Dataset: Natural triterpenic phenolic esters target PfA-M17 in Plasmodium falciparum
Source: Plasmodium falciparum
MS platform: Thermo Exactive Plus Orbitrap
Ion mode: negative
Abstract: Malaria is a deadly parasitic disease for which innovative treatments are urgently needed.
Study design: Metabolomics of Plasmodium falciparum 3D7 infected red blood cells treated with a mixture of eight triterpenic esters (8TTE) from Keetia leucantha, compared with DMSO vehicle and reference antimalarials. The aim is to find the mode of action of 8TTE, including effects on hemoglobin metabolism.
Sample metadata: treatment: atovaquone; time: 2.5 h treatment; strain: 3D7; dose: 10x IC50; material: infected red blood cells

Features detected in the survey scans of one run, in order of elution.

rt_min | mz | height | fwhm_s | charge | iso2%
13.97 | 514.951 | 1.1e6 | 7 | 1 | -
13.98 | 338.988 | 2.9e6 | 6 | 1 | -
13.98 | 140.967 | 1.0e6 | 6 | - | -
13.98 | 174.973 | 5.4e5 | 2 | - | -
13.98 | 174.893 | 4.4e5 | 3 | - | -
13.99 | 196.923 | 1.7e6 | 5 | - | -
13.99 | 624.850 | 1.1e6 | 6 | - | -
13.99 | 370.891 | 5.1e5 | 4 | - | -
14.00 | 174.973 | 6.6e5 | 3 | - | -
14.00 | 528.863 | 5.3e5 | 6 | - | -
14.00 | 271.057 | 4.9e5 | 5 | - | -
14.00 | 202.108 | 4.8e5 | 16 | - | -
14.01 | 176.935 | 2.1e6 | 5 | - | -
14.01 | 352.899 | 1.2e6 | 5 | - | -
14.01 | 203.056 | 7.1e5 | 6 | 1 | -
14.02 | 171.066 | 7.3e5 | 6 | - | -
14.03 | 176.925 | 8.0e5 | 4 | - | -
14.04 | 145.087 | 2.1e6 | 5 | - | -
14.04 | 341.064 | 5.9e5 | 5 | 1 | -
14.05 | 342.938 | 3.6e6 | 5 | 1 | 2
14.05 | 232.155 | 2.6e6 | 23 | - | -
14.05 | 334.957 | 1.8e6 | 4 | 1 | -
14.05 | 347.170 | 1.5e6 | 6 | 1 | -
14.05 | 141.055 | 1.4e6 | 7 | 1 | -
14.05 | 340.991 | 9.8e5 | 6 | 1 | -
14.05 | 518.902 | 7.1e5 | 5 | - | -
14.06 | 218.139 | 3.3e6 | 15 | - | -
14.06 | 208.061 | 8.2e5 | 5 | 1 | -
14.06 | 303.236 | 6.1e5 | 10 | - | -
14.06 | 174.939 | 5.3e5 | 4 | - | -
14.07 | 174.085 | 3.6e6 | 5 | - | -
14.09 | 302.233 | 3.6e6 | 10 | - | -
14.09 | 131.071 | 2.8e6 | 10 | 1 | -
14.10 | 175.096 | 1.6e6 | 2 | - | -
14.11 | 273.072 | 1.6e6 | 6 | 1 | -
14.12 | 548.865 | 7.8e5 | 33 | - | -
14.13 | 127.076 | 1.3e6 | 9 | 1 | -
14.13 | 372.902 | 1.1e6 | 81 | - | -
14.13 | 230.175 | 7.5e5 | 49 | - | -
14.14 | 246.170 | 9.0e5 | 46 | 1 | -
14.14 | 341.244 | 5.7e5 | 66 | 1 | -
14.14 | 189.076 | 4.8e5 | 16 | - | -
14.14 | 218.139 | 3.6e6 | 14 | 1 | -
14.14 | 161.081 | 2.0e6 | 3 | - | -
14.14 | 158.118 | 1.9e6 | 23 | 1 | -
14.14 | 196.938 | 1.1e6 | 58 | - | -
14.15 | 276.987 | 1.7e6 | 3 | - | -
14.15 | 304.078 | 8.2e5 | 5 | 1 | -
14.17 | 317.098 | 6.7e5 | 5 | 1 | -
14.18 | 260.150 | 1.3e6 | 25 | 1 | -
14.18 | 200.129 | 6.2e5 | 13 | - | -
14.19 | 161.081 | 2.9e6 | 6 | 1 | -
14.19 | 355.332 | 7.6e5 | 12 | - | -
14.19 | 268.191 | 6.8e5 | 14 | 1 | -
14.19 | 393.306 | 5.3e5 | 11 | - | -
14.20 | 303.083 | 3.3e6 | 6 | 1 | -
14.20 | 452.951 | 1.6e6 | 6 | 1 | -
14.20 | 777.948 | 1.0e6 | 6 | 1 | 6
14.21 | 443.384 | 6.5e5 | 12 | - | -
14.22 | 112.085 | 4.3e5 | 24 | - | -
14.23 | 156.074 | 4.0e6 | 13 | 1 | 12
14.23 | 511.410 | 5.0e5 | 9 | 1 | -
14.24 | 174.953 | 8.2e5 | 15 | - | -
14.25 | 391.309 | 1.7e6 | 11 | - | -
14.26 | 289.067 | 8.5e5 | 5 | 1 | -
14.26 | 401.015 | 5.3e5 | 6 | - | -
14.26 | 388.233 | 4.3e5 | 13 | - | -
14.27 | 146.090 | 2.5e6 | 7 | 1 | -
14.27 | 157.086 | 2.1e6 | 12 | 1 | -
14.27 | 196.976 | 5.9e5 | 5 | - | -
14.30 | 182.988 | 1.8e6 | 5 | - | -
14.32 | 272.223 | 7.8e5 | 9 | 1 | -
14.32 | 378.097 | 4.8e5 | 6 | 1 | -
14.34 | 248.023 | 7.2e5 | 6 | 1 | -
14.36 | 422.087 | 4.6e6 | 6 | 1 | 5
14.36 | 304.176 | 2.1e6 | 12 | 1 | -
14.36 | 306.047 | 7.3e5 | 2 | - | -
14.36 | 598.050 | 6.8e5 | 6 | 1 | -
14.36 | 377.135 | 7.8e5 | 5 | 1 | -
14.36 | 261.134 | 4.3e5 | 43 | - | -
14.37 | 286.238 | 3.9e6 | 9 | 1 | -
14.38 | 355.259 | 2.9e6 | 9 | 1 | 2
14.39 | 157.050 | 4.3e5 | 6 | - | -
14.40 | 174.953 | 6.5e5 | 10 | - | -
14.41 | 215.176 | 6.2e5 | 15 | 1 | -
14.41 | 410.026 | 5.6e5 | 6 | 1 | -
14.42 | 182.988 | 4.1e6 | 9 | - | -
14.42 | 158.082 | 9.0e5 | 6 | 1 | -
14.42 | 211.097 | 5.2e5 | 7 | - | -
14.42 | 163.040 | 5.1e5 | 6 | - | -
14.43 | 383.291 | 5.0e5 | 10 | 1 | -
14.45 | 243.009 | 6.0e5 | 21 | - | -
14.48 | 191.092 | 4.4e6 | 11 | - | -
14.48 | 182.988 | 4.1e6 | 10 | - | -
14.48 | 228.196 | 1.7e6 | 45 | - | -
14.48 | 329.280 | 8.8e5 | 23 | 1 | -
14.48 | 280.131 | 8.1e5 | 44 | - | -
14.48 | 112.985 | 6.3e5 | 25 | - | -
14.48 | 212.129 | 6.1e5 | 18 | - | -
14.51 | 224.056 | 5.2e5 | 5 | 1 | -
14.52 | 305.081 | 7.5e5 | 5 | 1 | -
14.53 | 173.082 | 4.3e6 | 9 | - | -
14.53 | 172.098 | 2.9e6 | 4 | - | -
14.53 | 170.118 | 8.7e5 | 56 | - | -
14.53 | 317.062 | 5.0e5 | 5 | - | -
14.56 | 226.996 | 2.3e6 | 6 | 1 | -
14.56 | 129.055 | 2.0e6 | 6 | 1 | -
14.57 | 214.181 | 4.4e6 | 11 | - | -
14.57 | 172.098 | 3.4e6 | 5 | 1 | -
14.57 | 341.038 | 1.4e6 | 5 | 1 | -
14.60 | 141.017 | 1.9e6 | 66 | - | -
14.60 | 401.338 | 1.0e6 | 15 | - | -
14.60 | 292.176 | 7.6e5 | 18 | 1 | -
14.60 | 256.228 | 6.1e5 | 9 | - | -
14.61 | 156.946 | 3.8e6 | 17 | - | -
14.61 | 268.132 | 2.6e6 | 14 | 1 | 31
14.61 | 300.181 | 6.2e5 | 21 | 1 | -
14.61 | 212.980 | 5.1e5 | 4 | - | -
14.61 | 144.103 | 4.6e5 | 16 | 1 | -
14.62 | 217.071 | 4.0e6 | 6 | 1 | 2
14.62 | 228.160 | 1.7e6 | 25 | 1 | -
14.62 | 169.048 | 6.8e5 | 49 | - | -
14.63 | 306.047 | 4.4e5 | 2 | - | -
14.63 | 462.066 | 5.9e5 | 5 | 1 | -
14.65 | 191.092 | 3.3e6 | 13 | - | -
14.65 | 284.223 | 1.7e6 | 9 | - | -
14.66 | 208.134 | 1.8e6 | 5 | - | -
14.66 | 224.056 | 9.3e5 | 6 | 1 | -
14.67 | 187.061 | 5.6e5 | 6 | 1 | -
14.69 | 208.134 | 1.8e6 | 5 | 1 | -
14.69 | 481.008 | 4.9e5 | 6 | 1 | -
14.72 | 244.155 | 1.4e6 | 34 | - | -
14.73 | 331.260 | 5.2e5 | 9 | 1 | -
14.73 | 369.589 | 5.1e5 | 5 | 2 | -
14.75 | 143.071 | 1.9e6 | 8 | 1 | -
14.75 | 345.239 | 1.6e6 | 20 | 1 | -
14.76 | 191.019 | 2.2e6 | 9 | - | -
14.77 | 320.062 | 4.6e6 | 6 | 1 | 2
14.77 | 302.051 | 1.2e6 | 6 | 1 | -
14.77 | 496.025 | 7.4e5 | 6 | - | -
14.78 | 230.139 | 6.0e5 | 7 | - | -
14.79 | 404.265 | 7.3e5 | 7 | 1 | -
14.80 | 392.265 | 1.2e6 | 8 | 1 | -
14.81 | 317.196 | 5.4e5 | 6 | 1 | -
14.81 | 445.328 | 4.9e5 | 6 | 1 | -
14.82 | 158.090 | 3.4e6 | 7 | 1 | -
14.82 | 139.076 | 1.2e6 | 7 | 1 | -
14.82 | 203.109 | 9.4e5 | 8 | 1 | 37
14.82 | 241.105 | 9.2e5 | 6 | 1 | -
14.82 | 343.098 | 7.4e5 | 7 | - | -
14.82 | 327.198 | 5.6e5 | 5 | 1 | -
14.83 | 191.019 | 2.0e6 | 15 | - | -
14.83 | 333.191 | 6.6e5 | 7 | 1 | -
14.84 | 286.238 | 2.7e6 | 9 | 1 | -
14.84 | 187.097 | 1.9e6 | 5 | 1 | -
14.84 | 388.270 | 1.4e6 | 13 | 1 | -
14.87 | 315.181 | 6.3e5 | 6 | 1 | -
14.87 | 270.986 | 4.8e5 | 5 | - | -
14.88 | 282.207 | 3.5e6 | 7 | 1 | 2
14.88 | 173.081 | 2.0e6 | 2 | - | -
14.89 | 214.181 | 2.8e6 | 7 | - | -
14.90 | 156.946 | 2.9e6 | 10 | - | -
14.90 | 384.238 | 8.3e5 | 6 | 1 | -
14.93 | 198.113 | 5.7e5 | 39 | - | -
14.94 | 173.081 | 4.0e6 | 4 | - | -
14.94 | 264.137 | 1.9e6 | 8 | 1 | 36
14.95 | 450.082 | 5.1e5 | 5 | 1 | -
14.96 | 316.212 | 1.4e6 | 10 | 1 | -
14.96 | 374.254 | 1.4e6 | 6 | 1 | -
14.96 | 378.249 | 5.8e5 | 6 | 1 | -
14.97 | 146.090 | 2.7e6 | 7 | 1 | -
14.97 | 345.275 | 2.5e6 | 9 | 1 | 2
14.97 | 238.072 | 5.5e5 | 5 | 1 | -
14.97 | 143.107 | 4.8e5 | 16 | - | -
14.98 | 242.212 | 1.0e6 | 10 | 1 | -
15.00 | 226.144 | 1.8e6 | 5 | 1 | -
15.01 | 143.071 | 1.9e6 | 8 | 1 | 19
15.01 | 247.118 | 6.0e5 | 6 | 1 | -
15.02 | 402.249 | 1.8e6 | 6 | 1 | -
15.02 | 286.165 | 6.5e5 | 8 | 1 | 14
15.03 | 174.085 | 4.5e6 | 4 | 1 | -
15.03 | 406.244 | 1.1e6 | 6 | 1 | -
15.04 | 174.085 | 4.7e6 | 4 | 1 | -
15.04 | 214.181 | 2.2e6 | 2 | - | -
15.04 | 347.170 | 1.7e6 | 5 | 1 | -
15.04 | 225.113 | 1.5e6 | 2 | - | -
15.07 | 304.552 | 2.6e6 | 6 | 2 | -
15.07 | 225.113 | 1.7e6 | 4 | 1 | -
15.08 | 188.092 | 1.9e6 | 3 | 1 | -
15.09 | 156.946 | 2.8e6 | 5 | - | -
15.10 | 214.181 | 2.3e6 | 6 | - | -
15.10 | 175.097 | 2.1e6 | 2 | - | -
15.10 | 191.019 | 1.8e6 | 3 | - | -
15.10 | 359.124 | 8.5e5 | 5 | 1 | -
15.11 | 217.071 | 1.9e6 | 2 | - | -
15.11 | 243.171 | 5.3e5 | 15 | 1 | -
15.13 | 258.207 | 1.0e6 | 9 | - | -
15.15 | 217.071 | 3.1e6 | 2 | 1 | -
15.16 | 170.082 | 1.6e6 | 2 | - | -
15.17 | 657.940 | 1.8e6 | 5 | 1 | 4
15.17 | 402.010 | 2.4e6 | 5 | 1 | 3
15.17 | 189.076 | 8.6e5 | 7 | 1 | -
15.17 | 503.958 | 8.1e5 | 5 | 1 | -
15.18 | 465.981 | 3.6e6 | 5 | 1 | 2
15.18 | 156.946 | 3.1e6 | 8 | - | -
15.18 | 328.249 | 2.6e6 | 9 | 1 | -
15.18 | 214.181 | 2.3e6 | 3 | - | -
15.18 | 579.026 | 2.1e6 | 4 | 1 | 4
15.18 | 202.108 | 1.1e6 | 7 | 1 | -
15.18 | 354.983 | 9.5e5 | 5 | 1 | -
15.18 | 129.055 | 4.9e5 | 6 | - | -
15.19 | 159.066 | 3.3e6 | 6 | 1 | -
15.19 | 191.019 | 2.0e6 | 6 | - | -
15.19 | 396.993 | 1.1e6 | 5 | 1 | -
15.19 | 240.484 | 9.7e5 | 5 | - | -
15.19 | 300.181 | 6.5e5 | 7 | 1 | -
15.20 | 322.003 | 8.9e5 | 3 | 2 | -
15.20 | 645.013 | 8.1e5 | 4 | 1 | -
15.20 | 142.123 | 7.8e5 | 6 | - | -
15.21 | 337.034 | 8.4e5 | 6 | 1 | -
15.21 | 302.233 | 8.1e5 | 7 | - | -
15.21 | 256.228 | 7.3e5 | 7 | 1 | -
15.21 | 353.029 | 5.4e5 | 5 | - | -
15.22 | 286.933 | 1.6e6 | 9 | - | -
15.22 | 171.066 | 1.4e6 | 6 | 1 | -
15.22 | 354.974 | 8.7e5 | 5 | 1 | -
15.22 | 169.087 | 5.7e5 | 6 | 1 | -
15.23 | 747.935 | 1.1e6 | 3 | 1 | -
15.23 | 203.092 | 5.4e5 | 7 | - | -
15.24 | 191.019 | 2.4e6 | 18 | - | -
15.24 | 264.983 | 1.1e6 | 3 | - | -
15.24 | 142.123 | 8.2e5 | 8 | 1 | -
15.24 | 264.922 | 8.1e5 | 3 | - | -
15.24 | 287.197 | 5.1e5 | 11 | - | -
15.25 | 176.935 | 5.0e5 | 3 | - | -
15.26 | 155.071 | 1.9e6 | 13 | - | -
15.26 | 552.892 | 1.1e6 | 7 | - | -
15.26 | 203.092 | 7.6e5 | 5 | - | -
15.27 | 796.869 | 3.7e6 | 5 | 1 | 7
15.27 | 145.087 | 3.2e6 | 11 | - | -
15.27 | 175.097 | 2.4e6 | 7 | - | -
15.27 | 706.874 | 2.2e6 | 6 | 1 | 6
15.27 | 290.948 | 2.2e6 | 6 | 1 | -
15.27 | 241.317 | 2.0e6 | 6 | - | -
15.27 | 982.082 | 9.7e5 | 5 | 1 | 15
15.27 | 289.951 | 5.1e5 | 6 | - | -
15.27 | 272.937 | 4.4e5 | 6 | - | -
15.28 | 137.024 | 2.9e6 | 3 | - | -
15.28 | 184.985 | 2.2e6 | 5 | 1 | -
15.28 | 732.119 | 1.0e6 | 7 | 1 | 8
15.29 | 157.087 | 3.9e6 | 18 | - | -
15.29 | 284.222 | 2.0e6 | 8 | 1 | -
15.30 | 264.960 | 3.1e6 | 7 | - | -
15.30 | 264.962 | 1.3e6 | 6 | - | -
15.30 | 264.338 | 4.7e5 | 5 | - | -
15.31 | 172.097 | 1.1e6 | 7 | 1 | -
15.31 | 388.944 | 7.3e5 | 8 | - | -
15.31 | 264.918 | 6.7e5 | 3 | - | -
15.31 | 300.217 | 6.7e5 | 7 | 1 | -
15.31 | 200.129 | 5.3e5 | 9 | 1 | -
15.32 | 250.121 | 5.5e5 | 11 | - | -
15.32 | 264.896 | 4.6e5 | 5 | - | -
15.33 | 787.941 | 1.9e6 | 4 | 1 | 7
15.33 | 162.982 | 8.8e5 | 5 | - | -
15.33 | 547.732 | 5.0e5 | 7 | 2 | -
15.34 | 185.081 | 4.0e6 | 6 | 1 | -
15.35 | 748.919 | 1.8e6 | 4 | 1 | 6
15.36 | 442.016 | 4.5e6 | 6 | 1 | 2
15.36 | 156.102 | 3.1e6 | 10 | - | -
15.36 | 274.165 | 3.0e6 | 19 | 1 | -
15.36 | 697.946 | 1.1e6 | 5 | 1 | -
15.37 | 260.488 | 7.4e5 | 5 | - | -
15.37 | 279.147 | 6.3e5 | 8 | - | -
15.37 | 418.954 | 4.5e5 | 5 | - | -
15.37 | 244.155 | 4.4e6 | 6 | 1 | -
15.37 | 658.924 | 1.7e6 | 5 | 1 | 6
15.37 | 240.976 | 1.5e6 | 5 | - | -
15.37 | 266.116 | 8.6e5 | 6 | 1 | 32
15.37 | 173.009 | 7.8e5 | 16 | - | -
15.37 | 199.968 | 5.4e5 | 5 | - | -
15.37 | 182.118 | 4.4e5 | 7 | - | -
15.38 | 400.944 | 2.6e6 | 5 | 1 | 2
15.38 | 303.192 | 2.3e6 | 10 | 1 | -
15.38 | 191.092 | 2.3e6 | 10 | - | -
15.38 | 214.181 | 1.8e6 | 14 | - | -
15.38 | 141.017 | 1.0e6 | 14 | - | -
15.38 | 232.155 | 9.6e5 | 15 | - | -
15.38 | 214.144 | 8.1e5 | 12 | - | -
15.38 | 504.942 | 6.5e5 | 5 | - | -
15.39 | 290.160 | 9.6e5 | 6 | 1 | -
15.39 | 508.975 | 4.5e5 | 6 | - | -
15.39 | 744.082 | 4.3e5 | 4 | 1 | -
15.40 | 226.144 | 2.8e6 | 10 | 1 | -
15.40 | 286.165 | 1.6e6 | 12 | 1 | -
15.40 | 262.121 | 6.2e5 | 9 | 1 | 34
15.41 | 989.954 | 6.2e5 | 4 | 1 | -
15.41 | 771.946 | 6.0e5 | 4 | 1 | -
15.44 | 306.191 | 3.0e6 | 10 | 1 | -
15.45 | 252.992 | 6.9e5 | 6 | 2 | -
15.46 | 158.118 | 1.1e6 | 7 | - | -
15.46 | 376.079 | 7.4e5 | 5 | - | -
15.46 | 238.071 | 6.5e5 | 5 | 1 | -
15.46 | 126.500 | 5.6e5 | 7 | - | -
15.47 | 171.066 | 1.3e6 | 6 | 1 | -
15.47 | 847.466 | 7.4e5 | 6 | 1 | -
15.47 | 238.891 | 6.7e5 | 5 | - | -
15.48 | 174.113 | 3.0e6 | 3 | - | -
15.48 | 191.092 | 2.0e6 | 5 | - | -
15.50 | 200.092 | 1.1e6 | 4 | 1 | -
15.50 | 505.972 | 8.3e5 | 5 | - | -
15.50 | 214.108 | 4.3e5 | 4 | - | -
15.51 | 288.181 | 4.2e6 | 27 | - | -
15.51 | 289.165 | 2.5e6 | 7 | 1 | -
15.51 | 195.150 | 6.9e5 | 5 | - | -
15.52 | 366.927 | 6.5e5 | 10 | - | -
15.52 | 420.260 | 6.1e5 | 35 | 1 | -
15.52 | 266.134 | 5.0e5 | 15 | 1 | -
15.53 | 430.120 | 5.8e5 | 8 | 1 | -
15.54 | 527.969 | 1.6e6 | 11 | 1 | -
15.54 | 883.159 | 5.4e5 | 11 | 1 | -
15.55 | 411.395 | 4.8e5 | 11 | 1 | -
15.56 | 415.353 | 1.8e6 | 22 | 1 | 3
15.57 | 428.131 | 1.3e6 | 7 | 2 | -
15.58 | 404.265 | 1.7e6 | 11 | 1 | 2
15.58 | 386.254 | 6.5e5 | 7 | 1 | -
15.59 | 528.236 | 5.1e5 | 6 | 2 | -
15.60 | 391.309 | 7.5e5 | 10 | - | -
15.61 | 321.194 | 6.5e5 | 13 | 1 | 30
15.65 | 288.145 | 7.7e5 | 7 | 1 | -
15.66 | 350.920 | 2.2e6 | 121 | - | -
15.66 | 652.210 | 9.3e5 | 6 | 1 | 8
15.66 | 254.066 | 9.2e5 | 5 | 1 | -
15.66 | 299.241 | 6.3e5 | 8 | 1 | -
15.67 | 325.601 | 1.5e6 | 5 | 2 | -
15.69 | 298.238 | 3.5e6 | 9 | - | -
15.69 | 533.416 | 1.4e6 | 8 | 1 | -
15.69 | 427.123 | 1.1e6 | 5 | 2 | -
15.69 | 545.416 | 5.0e5 | 8 | - | -
15.70 | 258.134 | 6.1e5 | 7 | 1 | -
15.70 | 392.265 | 5.4e5 | 13 | 1 | -
15.70 | 402.249 | 5.1e5 | 20 | 1 | -
15.71 | 383.291 | 4.4e5 | 15 | 1 | -
15.73 | 282.207 | 1.3e6 | 23 | - | -
15.73 | 334.223 | 4.6e5 | 11 | 1 | 15
15.74 | 406.280 | 7.2e5 | 14 | 1 | -
15.76 | 300.254 | 1.8e6 | 11 | 1 | -
15.77 | 533.077 | 5.1e5 | 6 | 2 | -
15.78 | 256.228 | 2.9e6 | 8 | 1 | -
15.78 | 397.307 | 2.4e6 | 12 | 1 | 3
15.78 | 271.202 | 1.5e6 | 8 | 1 | -
15.83 | 296.186 | 2.4e6 | 6 | 1 | -
15.85 | 272.223 | 1.9e6 | 8 | 1 | -
15.85 | 577.770 | 4.9e5 | 6 | 2 | -
15.87 | 401.338 | 9.4e5 | 23 | - | -
15.89 | 345.239 | 1.2e6 | 28 | 1 | 2
15.93 | 509.746 | 4.5e5 | 7 | 2 | -
15.94 | 395.291 | 1.3e6 | 12 | 1 | -
15.95 | 260.186 | 6.3e5 | 19 | 1 | -
15.96 | 629.655 | 6.8e5 | 7 | 2 | -
15.97 | 399.322 | 9.5e5 | 15 | 1 | -
15.99 | 270.207 | 4.0e6 | 8 | 1 | 1
15.99 | 286.166 | 8.6e5 | 9 | 1 | -
16.00 | 356.207 | 8.3e5 | 9 | 1 | -
16.00 | 385.307 | 4.4e5 | 12 | 1 | -
16.01 | 300.217 | 1.2e6 | 10 | 1 | -
16.02 | 343.260 | 1.5e6 | 11 | 1 | -
16.04 | 268.228 | 1.4e6 | 8 | 1 | -
16.04 | 404.265 | 1.0e6 | 7 | 1 | -
16.05 | 254.212 | 1.3e6 | 7 | 1 | -
16.08 | 274.166 | 3.0e6 | 19 | 1 | -
16.08 | 535.084 | 1.8e6 | 6 | 2 | -
16.08 | 449.286 | 4.6e5 | 5 | 1 | -
16.12 | 532.186 | 8.3e5 | 6 | 2 | -
16.16 | 388.270 | 8.3e5 | 13 | 1 | -
16.18 | 319.212 | 3.1e6 | 5 | 1 | 1
16.19 | 261.134 | 2.0e6 | 7 | 1 | -
16.19 | 273.182 | 8.8e5 | 8 | 1 | -
16.19 | 389.302 | 5.7e5 | 8 | 1 | -
16.19 | 374.254 | 5.1e5 | 9 | 1 | -
16.19 | 327.198 | 4.9e5 | 5 | 1 | -
16.23 | 432.260 | 1.0e6 | 6 | 1 | 3
16.24 | 459.344 | 9.7e5 | 8 | 1 | 3
16.25 | 355.260 | 8.4e5 | 9 | 1 | -
16.25 | 517.421 | 8.2e5 | 9 | 1 | 5
16.26 | 359.255 | 1.8e6 | 10 | 1 | -
16.26 | 264.244 | 7.1e5 | 13 | 1 | -
16.29 | 457.328 | 5.3e5 | 5 | 1 | -
16.30 | 314.197 | 1.5e6 | 8 | 1 | -
16.31 | 808.117 | 8.7e5 | 6 | 1 | 5
16.31 | 386.254 | 4.4e5 | 8 | 1 | -
16.32 | 403.555 | 7.8e5 | 6 | 2 | -
16.32 | 296.186 | 6.3e5 | 9 | 1 | -
16.33 | 290.197 | 7.8e5 | 15 | 1 | -
16.34 | 404.265 | 4.3e6 | 7 | 1 | -
16.35 | 533.416 | 1.1e6 | 8 | 1 | 7
16.35 | 431.275 | 6.9e5 | 6 | 1 | -
16.38 | 476.370 | 2.6e6 | 8 | 1 | 4
16.39 | 284.144 | 1.0e6 | 9 | 1 | -
16.39 | 350.218 | 6.5e5 | 9 | 1 | -
16.39 | 448.291 | 5.6e5 | 7 | 1 | -
